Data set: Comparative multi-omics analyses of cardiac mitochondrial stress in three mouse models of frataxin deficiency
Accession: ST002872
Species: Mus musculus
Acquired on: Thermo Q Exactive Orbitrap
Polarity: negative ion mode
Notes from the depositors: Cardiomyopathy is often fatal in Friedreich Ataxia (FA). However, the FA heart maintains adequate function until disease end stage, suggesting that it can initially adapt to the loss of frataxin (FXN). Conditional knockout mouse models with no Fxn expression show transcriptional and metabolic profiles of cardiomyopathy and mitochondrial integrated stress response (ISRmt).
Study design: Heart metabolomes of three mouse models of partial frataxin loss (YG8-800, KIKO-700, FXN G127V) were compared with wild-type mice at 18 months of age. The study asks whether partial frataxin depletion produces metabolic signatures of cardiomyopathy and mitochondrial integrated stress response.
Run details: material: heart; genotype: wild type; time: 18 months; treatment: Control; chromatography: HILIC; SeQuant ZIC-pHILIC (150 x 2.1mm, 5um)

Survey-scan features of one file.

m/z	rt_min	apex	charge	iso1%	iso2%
236.023	7.71	4.1e4	-	-	-
109.000	7.71	3.9e4	-	-	-
187.072	7.71	3.3e4	-	-	-
278.055	7.73	5.0e4	-	-	-
307.068	7.73	5.0e4	-	-	-
192.023	7.73	4.7e4	-	-	-
345.094	7.73	4.1e4	-	-	-
141.011	7.73	3.7e4	-	-	-
285.086	7.75	2.7e5	1	16	-
228.000	7.75	2.0e5	-	-	-
302.099	7.75	1.1e5	-	-	-
282.119	7.75	9.1e4	-	-	-
373.077	7.75	5.9e4	-	-	-
261.041	7.75	4.8e4	-	-	-
83.014	7.75	3.4e4	-	-	-
427.097	7.75	3.2e4	-	-	-
449.092	7.75	3.0e4	-	-	-
355.067	7.75	2.8e4	-	-	-
225.064	7.75	2.6e4	-	-	-
94.990	7.77	1.4e5	-	-	-
287.017	7.77	1.2e5	-	-	-
367.088	7.77	8.0e4	-	-	-
226.057	7.77	8.0e4	-	-	-
220.028	7.77	7.3e4	-	-	-
209.067	7.77	6.2e4	-	-	-
288.120	7.77	4.0e4	-	-	-
269.007	7.77	3.3e4	-	-	-
312.112	7.79	1.6e5	-	-	-
340.070	7.79	9.4e4	-	-	-
206.002	7.79	4.8e4	-	-	-
278.031	7.79	4.0e4	-	-	-
312.050	7.79	3.9e4	-	-	-
429.154	7.79	3.5e4	-	-	-
178.008	7.79	2.6e4	-	-	-
230.047	7.81	2.5e5	1	10	-
371.149	7.81	7.7e4	-	-	-
290.055	7.81	6.0e4	-	-	-
319.077	7.81	5.8e4	-	-	-
322.060	7.81	5.4e4	-	-	-
372.058	7.81	4.9e4	-	-	-
454.062	7.81	4.3e4	-	-	-
339.086	7.81	3.1e4	-	-	-
79.957	7.81	3.1e4	-	-	-
233.022	7.83	7.3e4	-	-	-
370.045	7.83	4.5e4	-	-	-
188.036	7.83	3.8e4	-	-	-
208.000	7.83	3.1e4	-	-	-
401.123	7.83	2.7e4	-	-	-
138.031	7.85	3.4e4	-	-	-
147.066	7.88	5.4e4	-	-	-
200.000	7.88	4.5e4	-	-	-
179.014	7.88	2.8e4	-	-	-
260.021	7.90	4.0e4	-	-	-
236.992	7.92	4.7e4	-	-	-
179.017	7.92	4.3e4	-	-	-
365.031	7.94	1.3e5	-	-	-
352.089	7.94	4.2e4	-	-	-
345.015	7.94	4.0e4	-	-	-
325.065	7.94	2.7e4	-	-	-
263.012	7.96	6.4e4	-	-	-
285.026	7.96	4.1e4	-	-	-
117.929	7.96	3.6e4	-	-	-
242.065	7.96	3.0e4	-	-	-
150.042	7.98	4.1e4	-	-	-
141.012	7.98	3.7e4	-	-	-
119.030	7.98	2.9e4	-	-	-
328.984	8.01	4.2e4	-	-	-
157.013	8.03	2.8e4	-	-	-
284.030	8.05	4.2e4	-	-	-
529.037	8.05	3.9e4	-	-	-
366.033	8.05	3.5e4	-	-	-
434.108	8.05	2.8e4	-	-	-
89.001	8.07	9.3e4	-	-	-
114.936	8.07	8.7e4	-	-	-
172.031	8.07	5.7e4	-	-	-
283.041	8.07	3.7e4	-	-	-
347.025	8.07	3.5e4	-	-	-
232.037	8.07	3.2e4	-	-	-
289.986	8.07	2.9e4	-	-	-
190.014	8.09	6.8e4	-	-	-
211.009	8.09	3.6e4	-	-	-
290.983	8.09	3.3e4	-	-	-
463.010	8.09	2.9e4	-	-	-
177.957	8.09	2.6e4	-	-	-
288.986	8.11	3.2e5	-	-	-
269.055	8.11	1.8e5	-	-	-
143.046	8.11	1.5e5	-	-	-
447.035	8.11	8.8e4	1	29	-
146.082	8.11	8.5e4	-	-	-
328.045	8.11	8.4e4	-	-	-
146.983	8.11	7.8e4	-	-	-
217.083	8.11	5.8e4	-	-	-
300.039	8.11	3.4e4	-	-	-
395.042	8.11	3.1e4	-	-	-
115.020	8.13	3.1e5	-	-	-
231.036	8.13	2.8e5	-	-	-
233.078	8.13	2.7e5	-	-	-
122.025	8.13	1.6e5	-	-	-
270.975	8.13	1.3e5	-	-	-
281.051	8.13	1.2e5	-	-	-
291.057	8.13	1.1e5	-	-	-
296.073	8.13	1.1e5	-	-	-
114.024	8.13	8.3e4	-	-	-
280.067	8.13	6.6e4	-	-	-
343.049	8.13	6.4e4	-	-	-
271.052	8.13	6.0e4	-	-	-
298.989	8.13	4.8e4	-	-	-
269.979	8.13	3.8e4	-	-	-
261.046	8.15	3.0e5	1	13	49
125.001	8.15	1.3e5	-	-	-
300.112	8.15	1.1e5	-	-	-
133.052	8.15	1.0e5	-	-	-
293.033	8.15	9.9e4	-	-	-
128.072	8.15	9.7e4	-	-	-
287.990	8.15	9.1e4	-	-	-
360.071	8.15	6.4e4	-	-	-
925.708	8.15	5.9e4	-	-	-
185.012	8.15	5.2e4	-	-	-
247.013	8.15	5.1e4	-	-	-
312.130	8.15	4.8e4	-	-	-
222.011	8.15	4.8e4	-	-	-
174.002	8.17	9.5e4	-	-	-
217.012	8.17	8.5e4	-	-	-
387.026	8.17	6.6e4	-	-	-
126.998	8.17	6.6e4	-	-	-
187.110	8.17	6.6e4	-	-	-
232.979	8.17	5.5e4	-	-	-
192.998	8.17	5.5e4	-	-	-
186.037	8.17	4.8e4	-	-	-
222.098	8.19	3.8e5	1	9	-
71.014	8.19	1.5e5	-	-	-
313.039	8.19	9.5e4	-	-	-
125.900	8.19	5.0e4	-	-	-
89.030	8.21	3.3e5	-	-	-
258.075	8.21	2.0e5	-	-	-
352.105	8.21	8.5e4	-	-	-
118.969	8.21	6.8e4	-	-	-
204.970	8.21	6.1e4	-	-	-
320.115	8.21	4.0e4	-	-	-
89.001	8.23	1.9e5	-	-	-
89.015	8.23	1.7e5	-	-	-
89.035	8.23	1.3e5	-	-	-
285.094	8.23	1.0e5	-	-	-
260.072	8.23	7.4e4	-	-	-
290.945	8.23	6.0e4	-	-	-
201.058	8.23	3.6e4	-	-	-
138.056	8.23	3.0e4	-	-	-
280.978	8.23	2.9e4	-	-	-
263.094	8.25	9.8e4	-	-	-
223.039	8.25	6.0e4	-	-	-
255.108	8.25	5.3e4	-	-	-
150.000	8.25	4.9e4	-	-	-
431.586	8.25	4.2e4	-	-	-
83.014	8.25	3.7e4	-	-	-
138.031	8.25	3.4e4	-	-	-
162.023	8.25	2.8e4	-	-	-
112.988	8.28	1.7e5	-	-	-
264.052	8.28	7.6e4	-	-	-
189.004	8.28	6.6e4	-	-	-
172.061	8.28	6.5e4	-	-	-
156.067	8.28	6.5e4	-	-	-
146.046	8.28	6.2e4	-	-	-
217.035	8.28	4.0e4	-	-	-
286.974	8.28	3.3e4	-	-	-
201.053	8.30	3.1e5	1	8	32
116.928	8.30	2.9e5	-	-	-
194.906	8.30	2.2e5	-	-	-
225.098	8.30	1.4e5	-	-	-
194.046	8.30	1.3e5	-	-	-
305.023	8.30	1.2e5	-	-	-
134.895	8.30	1.0e5	-	-	-
176.981	8.30	5.7e4	-	-	-
282.156	8.30	4.6e4	-	-	-
292.031	8.30	4.3e4	-	-	-
117.929	8.30	4.2e4	-	-	-
195.906	8.30	3.2e4	-	-	-
121.004	8.30	2.9e4	-	-	-
181.009	8.32	7.8e4	-	-	-
216.013	8.32	6.3e4	-	-	-
174.012	8.32	6.2e4	-	-	-
340.086	8.32	5.3e4	-	-	-
118.023	8.32	3.3e4	-	-	-
109.007	8.32	2.9e4	-	-	-
191.039	8.32	2.7e4	-	-	-
289.069	8.34	4.3e4	-	-	-
174.030	8.34	4.3e4	-	-	-
422.089	8.34	3.5e4	-	-	-
210.931	8.34	3.3e4	-	-	-
228.072	8.34	3.1e4	-	-	-
129.092	8.34	2.8e4	-	-	-
504.092	8.34	2.8e4	-	-	-
316.088	8.34	2.8e4	-	-	-
198.975	8.34	2.6e4	-	-	-
198.075	8.36	1.9e5	-	-	-
258.083	8.36	7.2e4	-	-	-
201.049	8.36	4.9e4	-	-	-
150.019	8.36	4.5e4	-	-	-
108.045	8.36	3.5e4	-	-	-
169.087	8.36	2.9e4	-	-	-
313.114	8.38	5.9e4	-	-	-
136.892	8.38	3.9e4	-	-	-
141.056	8.38	3.3e4	-	-	-
253.093	8.38	3.2e4	-	-	-
151.026	8.40	1.4e5	-	-	-
196.059	8.40	1.3e5	-	-	-
94.972	8.40	1.0e5	-	-	-
168.078	8.40	4.1e4	-	-	-
420.074	8.40	4.0e4	-	-	-
184.073	8.42	1.2e5	-	-	-
159.077	8.42	5.3e4	-	-	-
364.087	8.42	4.0e4	-	-	-
141.011	8.42	3.5e4	-	-	-
172.015	8.42	3.2e4	-	-	-
282.084	8.44	2.3e5	1	11	-
203.104	8.44	7.1e4	-	-	-
256.068	8.44	7.1e4	-	-	-
127.004	8.44	6.7e4	-	-	-
338.071	8.44	5.2e4	-	-	-
199.033	8.46	8.2e4	-	-	-
166.014	8.46	3.3e4	-	-	-
109.008	8.46	3.1e4	-	-	-
180.030	8.46	2.7e4	-	-	-
253.031	8.48	3.3e5	1	8	5
217.083	8.48	1.2e5	-	-	-
208.073	8.48	4.2e4	-	-	-
201.013	8.48	2.8e4	-	-	-
187.038	8.50	9.7e4	-	-	-
189.035	8.50	4.0e4	-	-	-
124.004	8.53	1.6e5	-	-	-
228.084	8.53	4.8e4	-	-	-
153.998	8.53	3.4e4	-	-	-
283.028	8.55	2.3e5	-	-	-
187.042	8.55	1.9e5	-	-	-
211.082	8.55	9.4e4	-	-	-
235.953	8.55	9.0e4	-	-	-
150.001	8.55	5.7e4	-	-	-
101.981	8.55	4.3e4	-	-	-
236.980	8.55	3.7e4	-	-	-
143.991	8.57	3.1e5	1	7	-
119.947	8.57	8.4e4	-	-	-
204.000	8.57	7.4e4	-	-	-
322.114	8.57	6.9e4	-	-	-
214.057	8.57	5.6e4	-	-	-
225.994	8.57	3.6e4	-	-	-
121.944	8.57	3.3e4	-	-	-
148.970	8.57	3.2e4	-	-	-
271.042	8.57	2.8e4	-	-	-
368.006	8.57	2.6e4	-	-	-
189.088	8.59	2.7e5	1	7	-
273.076	8.59	5.9e4	-	-	-
290.136	8.59	5.0e4	-	-	-
286.003	8.59	4.7e4	-	-	-
285.026	8.59	4.2e4	-	-	-
274.065	8.59	3.9e4	-	-	-
280.104	8.59	3.4e4	-	-	-
153.005	8.59	2.9e4	-	-	-
273.146	8.59	2.7e4	-	-	-
263.117	8.61	4.7e4	-	-	-
141.011	8.61	4.2e4	-	-	-
168.066	8.61	3.4e4	-	-	-
255.012	8.61	3.1e4	-	-	-
352.050	8.61	3.0e4	-	-	-
210.038	8.63	2.9e5	1	8	-
213.124	8.63	1.4e5	1	10	-
185.994	8.63	7.1e4	-	-	-
270.047	8.63	4.4e4	-	-	-
292.041	8.63	4.4e4	-	-	-
145.062	8.63	2.6e4	-	-	-
304.036	8.63	2.6e4	-	-	-
320.062	8.65	2.9e5	1	13	-
279.060	8.65	6.1e4	-	-	-
319.078	8.65	4.7e4	-	-	-
176.056	8.65	3.2e4	-	-	-
302.051	8.67	2.4e5	-	-	-
151.020	8.67	5.1e4	-	-	-
302.000	8.67	3.3e4	-	-	-
119.030	8.67	3.2e4	-	-	-
321.051	8.67	2.9e4	-	-	-
195.044	8.69	2.8e5	1	7	-
280.069	8.69	2.1e5	1	13	-
151.021	8.69	7.1e4	-	-	-
149.045	8.69	5.3e4	-	-	-
149.989	8.69	3.7e4	-	-	-
89.035	8.69	2.9e4	-	-	-
125.900	8.69	2.7e4	-	-	-
303.060	8.71	1.2e5	-	-	-
114.936	8.71	8.5e4	-	-	-
325.041	8.71	7.6e4	-	-	-
236.992	8.71	6.0e4	-	-	-
108.020	8.71	5.3e4	-	-	-
390.134	8.71	2.6e4	-	-	-
152.023	8.73	1.8e5	-	-	-
265.030	8.73	5.6e4	-	-	-
141.023	8.73	4.2e4	-	-	-
110.001	8.73	2.6e4	-	-	-
152.996	8.73	2.6e4	-	-	-
307.043	8.73	2.6e4	-	-	-
384.125	8.73	2.5e4	-	-	-
347.034	8.75	2.9e4	-	-	-
243.036	8.75	2.5e4	-	-	-
155.010	8.77	2.6e5	-	-	-
160.061	8.77	5.4e4	-	-	-
253.050	8.77	4.9e4	-	-	-
360.152	8.77	4.1e4	-	-	-
278.078	8.77	2.9e4	-	-	-
302.122	8.79	2.4e5	1	12	-
187.109	8.79	2.3e5	1	11	-
183.027	8.79	1.4e5	-	-	-
180.034	8.79	8.9e4	-	-	-
253.093	8.79	8.7e4	-	-	-
362.131	8.79	6.4e4	-	-	-
131.010	8.79	5.0e4	-	-	-
193.072	8.79	4.8e4	-	-	-
187.010	8.79	3.9e4	-	-	-
171.041	8.79	3.5e4	-	-	-
361.125	8.79	3.0e4	-	-	-
133.014	8.79	2.6e4	-	-	-
225.055	8.81	1.7e5	-	-	-
210.983	8.81	1.6e5	-	-	-
145.014	8.81	1.1e5	-	-	-
300.143	8.81	1.1e5	-	-	-
112.015	8.81	7.4e4	-	-	-
461.248	8.81	5.4e4	-	-	-
347.025	8.81	4.6e4	-	-	-
622.354	8.81	3.6e4	-	-	-
463.228	8.81	3.3e4	-	-	-
343.115	8.81	2.8e4	-	-	-
112.999	8.83	3.9e5	-	-	-
206.103	8.83	3.4e5	1	9	-
127.001	8.83	1.9e5	-	-	-
112.988	8.83	1.6e5	-	-	-
89.047	8.83	6.8e4	-	-	-
175.025	8.83	5.0e4	-	-	-
624.334	8.83	4.7e4	-	-	-
191.039	8.83	3.3e4	-	-	-
318.046	8.83	3.0e4	-	-	-
221.117	8.83	3.0e4	-	-	-
222.098	8.83	2.9e4	-	-	-
82.030	8.83	2.8e4	-	-	-
238.108	8.83	2.7e4	-	-	-
196.074	8.85	2.5e5	1	8	33
381.224	8.85	2.3e5	1	17	-
187.072	8.85	1.9e5	-	-	-
540.350	8.85	1.8e5	1	30	-
379.245	8.85	1.7e5	1	22	-
542.329	8.85	1.2e5	1	31	-
118.051	8.85	1.1e5	-	-	-
223.093	8.85	8.7e4	-	-	-
538.371	8.85	8.2e4	1	33	-
204.124	8.85	7.6e4	-	-	-
250.129	8.85	6.0e4	-	-	-
701.455	8.85	5.7e4	-	-	-
544.309	8.85	4.5e4	-	-	-
341.219	8.85	4.3e4	-	-	-
184.073	8.85	3.9e4	-	-	-
139.038	8.85	3.6e4	-	-	-
173.057	8.85	3.6e4	-	-	-
703.434	8.85	3.2e4	-	-	-
169.098	8.87	2.6e5	1	9	-
144.103	8.87	1.4e5	-	-	-
99.045	8.87	1.2e5	-	-	-
217.119	8.87	8.7e4	-	-	-
154.062	8.87	6.1e4	-	-	-
377.265	8.87	5.2e4	-	-	-
206.031	8.87	4.6e4	-	-	-
104.035	8.87	4.1e4	-	-	-
699.475	8.87	3.9e4	-	-	-
272.125	8.87	3.3e4	-	-	-
262.129	8.87	2.7e4	-	-	-
201.088	8.89	2.4e5	-	-	-
182.013	8.89	1.2e5	-	-	-
130.014	8.89	9.3e4	-	-	-
147.049	8.89	5.7e4	-	-	-
184.061	8.89	5.4e4	-	-	-
132.067	8.89	5.3e4	-	-	-
171.077	8.89	4.5e4	-	-	-
154.037	8.89	4.1e4	-	-	-
194.095	8.89	3.1e4	-	-	-
94.981	8.91	1.4e5	-	-	-
263.097	8.91	1.1e5	-	-	-
238.093	8.91	3.8e4	-	-	-
345.094	8.91	3.6e4	-	-	-
544.345	8.91	3.5e4	-	-	-
139.999	8.91	3.1e4	-	-	-
115.051	8.91	2.7e4	-	-	-
156.991	8.93	1.9e5	-	-	-
179.056	8.93	1.4e5	-	-	-
281.108	8.93	1.2e5	-	-	-
341.172	8.93	1.0e5	-	-	-
198.090	8.93	9.5e4	-	-	-
208.119	8.93	8.9e4	-	-	-
155.082	8.93	4.5e4	-	-	-
200.087	8.93	3.0e4	-	-	-
343.187	8.95	3.1e5	1	21	-
237.098	8.95	2.3e5	1	11	-
423.175	8.95	5.7e4	-	-	-
339.192	8.95	4.8e4	-	-	-
236.077	8.95	3.5e4	-	-	-
255.110	8.95	2.8e4	-	-	-
217.030	8.98	5.7e4	-	-	-
